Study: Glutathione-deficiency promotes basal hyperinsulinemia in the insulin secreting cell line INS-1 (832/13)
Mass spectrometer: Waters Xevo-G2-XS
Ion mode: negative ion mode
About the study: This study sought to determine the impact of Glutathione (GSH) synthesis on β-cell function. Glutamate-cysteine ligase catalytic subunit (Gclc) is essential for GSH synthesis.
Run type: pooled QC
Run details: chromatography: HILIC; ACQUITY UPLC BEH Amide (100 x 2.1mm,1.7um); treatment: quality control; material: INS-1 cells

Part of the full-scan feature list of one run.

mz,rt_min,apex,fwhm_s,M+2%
301.071,7.50,7.1e3,7,-
725.175,7.50,6.0e3,3,-
304.115,7.50,5.7e3,3,-
210.990,7.51,6.8e3,2,-
154.974,7.52,3.3e4,3,-
214.940,7.52,1.0e4,4,-
248.970,7.52,7.5e3,3,-
132.029,7.52,2.4e4,7,-
203.103,7.52,1.1e4,8,-
786.046,7.52,9.0e3,3,-
431.139,7.52,8.1e3,3,-
232.950,7.52,7.9e3,3,-
453.075,7.52,7.1e3,3,-
1179.580,7.53,2.8e4,3,-
482.100,7.53,3.4e4,2,10
429.126,7.54,1.5e4,2,-
362.120,7.54,5.7e3,3,-
380.675,7.55,2.5e4,3,-
421.146,7.55,2.3e4,3,-
407.129,7.55,1.2e4,3,-
438.020,7.55,1.0e4,2,-
320.657,7.55,7.7e3,2,-
642.320,7.55,7.2e3,2,-
236.901,7.55,6.8e3,7,-
248.973,7.55,7.5e3,2,-
601.294,7.55,7.2e3,3,-
243.061,7.56,2.6e4,3,-
405.117,7.56,7.2e3,2,-
302.064,7.56,5.2e4,4,-
751.335,7.56,6.6e3,4,-
226.942,7.56,5.5e3,2,-
318.093,7.57,7.8e3,5,-
173.007,7.57,5.9e4,10,-
229.044,7.58,1.4e4,3,-
286.068,7.59,3.7e4,3,-
304.077,7.59,3.5e4,3,-
247.055,7.59,8.2e3,3,-
338.065,7.59,6.7e3,4,-
129.018,7.60,1.2e4,13,-
191.270,7.60,3.6e4,7,-
294.993,7.60,2.5e4,10,-
337.039,7.60,7.6e3,2,-
406.991,7.60,5.6e3,4,-
296.983,7.61,5.9e3,8,-
581.133,7.62,9.0e3,3,-
665.289,7.63,6.9e3,3,-
152.985,7.64,2.3e4,2,-
441.032,7.64,1.8e4,4,-
403.198,7.65,8.5e4,3,-
511.072,7.65,1.9e4,3,-
480.971,7.65,1.3e4,3,10
586.101,7.65,1.2e4,6,-
424.975,7.65,8.0e3,1,-
511.572,7.65,5.7e3,3,-
384.984,7.65,3.2e4,3,-
403.362,7.65,2.5e4,2,-
218.945,7.65,1.7e4,5,-
158.924,7.65,7.7e3,5,-
444.951,7.65,7.2e3,2,-
323.027,7.65,6.5e3,8,-
308.976,7.65,5.7e3,5,-
248.970,7.66,8.5e3,10,-
518.983,7.67,1.2e4,5,-
667.824,7.67,1.0e4,2,-
667.573,7.67,8.1e3,2,-
620.053,7.67,3.3e4,2,-
728.177,7.68,9.2e3,4,16
296.869,7.69,5.4e3,5,-
1008.484,7.70,1.4e4,2,-
340.022,7.70,8.0e3,3,-
609.080,7.70,6.2e3,7,22
913.915,7.70,1.5e4,2,-
762.367,7.70,6.0e3,3,-
236.901,7.71,1.1e4,5,-
294.879,7.71,6.9e3,5,-
640.139,7.71,8.1e4,2,6
604.071,7.71,3.5e4,2,-
417.016,7.71,8.5e3,2,-
629.142,7.71,7.3e3,3,-
234.914,7.72,2.7e4,7,-
625.218,7.72,1.8e4,2,6
581.084,7.73,6.7e4,3,11
563.121,7.73,1.4e4,3,-
714.671,7.73,1.3e4,2,-
611.207,7.73,1.0e4,2,-
248.973,7.73,8.3e3,6,-
527.115,7.73,5.9e3,3,-
463.173,7.73,5.9e3,3,-
273.002,7.73,5.9e3,3,-
1072.514,7.73,8.5e4,2,-
738.246,7.73,1.3e4,2,12
489.992,7.74,1.4e4,4,-
494.160,7.75,8.4e3,2,-
294.082,7.75,4.2e4,6,-
512.572,7.75,1.8e4,3,-
308.098,7.75,1.3e4,6,-
699.237,7.75,9.7e3,2,13
425.287,7.76,8.2e4,2,-
425.456,7.76,3.0e4,1,-
304.060,7.76,3.0e4,2,-
480.084,7.76,1.9e4,2,-
447.061,7.76,1.8e4,2,-
306.076,7.76,1.4e4,2,-
272.086,7.76,1.4e4,2,-
338.048,7.76,7.7e3,2,-
435.102,7.76,7.4e3,2,-
587.130,7.76,6.4e3,2,-
1123.037,7.76,5.5e4,2,-
523.047,7.76,1.2e4,2,-
748.354,7.76,1.2e4,2,-
610.363,7.77,1.4e4,1,-
490.168,7.77,6.2e3,3,-
418.004,7.77,5.8e3,3,-
708.338,7.77,1.1e4,2,-
401.015,7.77,9.3e3,6,-
381.981,7.77,7.6e3,3,-
994.940,7.77,7.2e3,2,-
708.090,7.77,7.1e3,2,-
415.990,7.78,9.1e3,3,-
1089.514,7.78,6.1e3,3,-
371.928,7.78,8.0e4,3,-
854.076,7.78,2.3e4,3,-
639.553,7.78,1.6e4,2,-
383.929,7.78,1.2e4,3,-
639.305,7.78,1.2e4,2,-
292.945,7.78,9.3e3,3,-
328.922,7.78,9.2e3,3,-
320.978,7.78,7.5e3,4,-
311.168,7.78,7.2e3,11,-
437.139,7.78,6.3e3,3,-
148.963,7.78,6.1e3,3,-
176.934,7.79,2.1e4,3,-
96.960,7.79,1.9e4,3,-
382.943,7.79,1.3e4,3,-
256.903,7.79,1.0e4,3,-
1138.544,7.79,7.0e3,3,-
829.061,7.79,8.8e4,2,-
263.472,7.79,5.6e4,4,-
402.010,7.79,4.9e4,2,-
487.976,7.79,4.6e4,3,-
158.924,7.79,3.7e4,3,-
218.945,7.79,2.3e4,3,-
325.183,7.79,2.0e4,11,7
134.046,7.79,1.3e4,3,-
990.154,7.79,1.2e4,2,-
621.793,7.79,1.1e4,2,-
621.543,7.79,7.8e3,2,-
272.958,7.79,6.9e3,1,-
341.916,7.79,6.7e3,3,-
573.962,7.79,6.5e3,5,22
312.463,7.79,6.3e3,4,-
1056.942,7.79,5.5e3,4,28
507.485,7.80,8.4e4,3,-
516.971,7.80,6.5e4,3,-
263.475,7.80,5.5e4,4,-
547.943,7.80,5.1e4,3,12
507.619,7.80,4.5e4,3,-
606.075,7.80,4.1e4,5,-
201.025,7.80,3.8e4,5,14
1012.986,7.80,2.7e4,3,8
1034.962,7.80,2.6e4,3,18
352.923,7.80,2.4e4,3,-
517.471,7.80,1.8e4,3,-
370.933,7.80,1.8e4,3,-
426.230,7.80,1.3e4,4,-
625.935,7.80,1.2e4,4,20
264.473,7.80,9.3e3,5,-
392.902,7.80,8.3e3,4,-
607.922,7.80,7.0e3,3,-
510.372,7.80,5.9e3,2,-
565.953,7.80,2.5e4,3,8
1153.541,7.80,2.1e4,2,-
270.918,7.80,5.4e3,3,-
387.101,7.81,5.0e4,2,3
241.013,7.81,3.2e4,2,-
373.087,7.81,1.3e4,2,-
416.966,7.81,6.2e3,2,-
1084.873,7.82,5.8e4,2,-
813.655,7.82,1.6e4,3,-
813.905,7.82,1.5e4,2,-
384.985,7.82,1.0e4,2,-
813.400,7.82,9.1e3,2,-
236.901,7.82,7.1e3,2,-
386.928,7.82,7.0e3,2,-
650.719,7.82,5.6e3,2,-
405.116,7.82,7.5e4,2,3
620.053,7.82,4.2e4,2,-
579.467,7.82,3.4e4,1,-
391.099,7.82,2.6e4,3,-
788.848,7.82,1.2e4,2,-
421.056,7.82,1.0e4,2,-
814.151,7.82,8.7e3,3,-
409.108,7.83,8.7e4,3,3
802.194,7.83,9.2e3,2,-
347.109,7.83,6.3e3,3,-
605.097,7.83,6.2e3,2,-
762.283,7.83,9.9e3,2,-
136.963,7.83,8.0e3,13,-
294.082,7.84,4.0e4,2,-
592.104,7.84,1.9e4,2,-
273.002,7.84,1.4e4,2,-
464.100,7.84,1.1e4,1,-
495.113,7.84,8.4e3,2,-
705.256,7.84,6.8e3,2,-
349.054,7.84,6.4e3,2,-
702.070,7.84,1.6e4,3,20
553.093,7.84,1.4e4,1,-
308.098,7.84,1.1e4,2,-
1044.170,7.84,1.0e4,1,-
469.203,7.84,7.3e3,2,-
756.259,7.84,7.0e3,1,-
866.750,7.84,6.1e3,2,-
680.067,7.85,1.5e4,2,-
156.077,7.85,1.4e4,4,-
951.940,7.85,1.1e4,2,-
679.816,7.85,1.0e4,2,-
883.078,7.86,8.6e4,2,-
662.305,7.86,1.2e4,2,-
216.052,7.86,1.7e4,3,-
662.055,7.86,9.6e3,2,-
447.940,7.87,9.6e4,3,36
302.371,7.87,7.3e4,3,-
445.940,7.87,6.9e4,2,-
128.034,7.87,6.3e4,3,-
444.941,7.87,6.3e4,3,-
441.941,7.87,4.8e4,2,65
446.943,7.87,4.2e4,3,-
320.386,7.87,4.1e4,2,-
342.042,7.87,2.2e4,2,-
216.049,7.87,1.8e4,3,-
240.330,7.87,1.7e4,2,-
854.167,7.87,1.7e4,2,-
380.028,7.87,1.2e4,3,-
362.017,7.87,1.2e4,2,-
172.060,7.87,1.1e4,3,-
853.915,7.87,9.9e3,2,-
404.065,7.87,9.3e3,2,-
196.062,7.87,5.3e4,3,-
1138.890,7.87,3.7e4,2,-
327.051,7.87,2.4e4,3,-
1073.004,7.87,1.5e4,2,-
854.668,7.87,8.5e3,2,-
649.116,7.87,7.1e3,2,-
714.998,7.87,6.0e3,2,-
338.047,7.88,1.4e4,3,-
259.024,7.88,6.1e3,2,-
1137.034,7.89,8.1e4,2,-
757.684,7.89,4.7e4,3,-
272.089,7.89,6.8e3,3,-
593.524,7.89,2.2e4,2,-
1076.547,7.89,7.7e3,2,-
593.271,7.90,1.8e4,2,-
594.026,7.90,7.5e3,2,-
1198.550,7.90,7.5e3,2,-
404.093,7.90,5.5e3,2,-
582.116,7.90,4.9e4,2,11
521.983,7.90,4.6e4,3,-
442.051,7.90,2.8e4,2,-
885.113,7.90,1.1e4,3,17
466.131,7.90,5.6e3,2,-
294.082,7.91,1.9e4,2,-
610.112,7.91,9.9e3,2,-
543.142,7.91,9.9e3,1,-
467.089,7.91,7.5e3,3,-
1032.969,7.91,6.6e3,2,-
595.123,7.91,5.6e3,1,-
308.098,7.91,5.5e3,3,-
422.088,7.91,8.5e4,1,-
387.046,7.92,2.1e4,17,-
1154.031,7.92,1.8e4,2,-
465.980,7.92,1.8e4,3,-
502.988,7.92,8.1e4,3,-
136.963,7.92,4.7e4,4,-
855.184,7.92,1.7e4,2,17
340.838,7.92,8.9e3,2,-
579.024,7.92,5.7e3,3,-
313.922,7.93,8.0e4,2,-
158.924,7.93,5.6e4,3,-
400.956,7.93,2.6e4,2,-
520.013,7.93,9.5e3,5,-
134.046,7.93,8.5e3,4,-
418.027,7.93,8.0e3,3,11
248.970,7.93,7.3e3,5,-
845.386,7.93,9.2e4,2,-
524.916,7.93,8.7e4,2,7
256.903,7.93,7.1e4,3,-
464.950,7.93,6.0e4,2,-
484.383,7.93,4.2e4,2,-
542.927,7.93,4.1e4,2,11
484.554,7.93,3.7e4,2,-
520.997,7.93,2.9e4,3,-
811.705,7.93,2.2e4,2,-
564.951,7.93,1.8e4,3,-
251.961,7.93,1.3e4,3,-
353.003,7.93,1.1e4,2,-
634.036,7.93,1.1e4,2,-
575.982,7.93,1.1e4,2,-
480.977,7.93,9.1e3,3,-
633.785,7.93,8.2e3,2,-
566.958,7.93,8.1e3,2,-
441.030,7.93,7.4e3,3,-
278.869,7.93,5.5e3,3,-
504.952,7.94,3.4e4,3,-
403.198,7.94,9.7e3,3,-
493.943,7.94,5.8e3,2,-
96.960,7.94,1.2e4,3,-
272.958,7.94,8.0e3,2,-
620.017,7.95,8.2e4,2,3
372.960,7.95,3.9e4,3,-
416.971,7.95,1.3e4,2,-
355.934,7.95,8.8e3,4,-
218.945,7.95,7.2e3,3,-
742.068,7.95,6.7e3,2,-
405.002,7.95,6.3e3,4,-
1016.462,7.95,4.6e4,2,-
606.075,7.95,3.9e4,9,5
328.922,7.95,8.6e3,3,-
534.566,7.96,3.0e4,2,-
373.945,7.96,2.2e4,2,-
1137.529,7.96,1.4e4,3,-
236.901,7.96,1.3e4,3,-
296.869,7.96,5.6e3,4,-
254.911,7.96,5.6e3,4,-
546.540,7.96,5.5e3,2,-
772.167,7.97,2.5e4,2,16
518.983,7.97,1.8e4,8,-
715.113,7.98,3.9e4,2,14
621.165,7.98,2.8e4,2,-
633.125,7.98,2.4e4,2,23
306.070,7.98,2.1e4,3,-
611.714,7.98,2.0e4,1,-
548.112,7.98,1.9e4,2,-
667.062,7.98,1.1e4,2,51
247.035,7.98,1.0e4,2,-
615.140,7.98,7.8e3,2,-
612.601,7.98,7.5e3,1,-
159.055,7.98,7.1e3,2,-
778.206,7.98,5.8e3,2,-
338.049,7.98,5.5e3,3,-
665.155,7.98,5.5e3,4,-
1097.488,7.99,9.3e4,2,-
306.073,7.99,2.0e4,3,-
272.086,7.99,7.5e3,3,-
800.831,7.99,6.7e3,2,-
796.215,7.99,5.5e3,2,-
587.132,7.99,3.8e4,6,-
749.185,7.99,3.7e4,2,14
731.319,7.99,1.2e4,2,-
610.111,7.99,1.1e4,6,-
500.100,7.99,1.0e4,2,-
425.080,8.00,3.9e4,32,-
566.182,8.00,1.9e4,2,9
495.955,8.00,7.8e3,4,-
308.098,8.00,2.4e4,13,-
294.082,8.01,8.0e4,13,-
402.010,8.01,2.2e4,3,-
552.167,8.01,1.5e4,3,-
217.119,8.01,9.8e3,3,-
461.949,8.01,8.8e3,3,-
132.029,8.01,8.5e3,13,-
555.066,8.01,7.3e3,2,-
584.139,8.01,7.0e3,4,-
744.174,8.01,5.8e3,2,-
480.945,8.01,5.5e4,3,-
538.152,8.01,2.1e4,2,-
145.375,8.01,1.7e4,2,-
227.099,8.01,7.5e3,4,-
151.117,8.01,6.3e3,3,-
319.064,8.02,9.9e3,4,-
280.105,8.02,9.7e3,4,-
881.857,8.02,7.9e3,2,-
497.968,8.02,6.5e3,4,-
706.147,8.02,1.2e4,2,-
669.147,8.02,6.9e3,3,26
609.188,8.02,6.0e3,3,-
1071.182,8.03,1.9e4,2,17
546.074,8.03,1.2e4,2,-
356.384,8.03,7.1e3,2,-
533.174,8.03,6.5e3,3,-
449.319,8.03,4.6e4,2,-
328.923,8.03,1.5e4,4,-
449.488,8.03,1.2e4,1,-
595.179,8.03,6.7e3,2,-
345.094,8.03,6.3e3,2,-
431.095,8.04,7.2e4,2,-
369.094,8.04,3.0e4,2,-
442.017,8.04,2.4e4,3,-
386.093,8.04,1.6e4,2,-
519.965,8.04,1.5e4,3,-
543.961,8.04,8.6e3,3,-
783.214,8.04,6.4e3,2,-
352.969,8.04,4.4e4,2,-
653.153,8.04,1.2e4,2,-
254.990,8.04,1.1e4,2,-
711.200,8.04,9.2e3,2,21
435.123,8.04,7.1e3,14,-
773.483,8.04,6.7e3,1,-
729.210,8.04,6.6e3,2,-
326.073,8.04,6.4e3,2,-
781.183,8.04,5.7e3,3,-
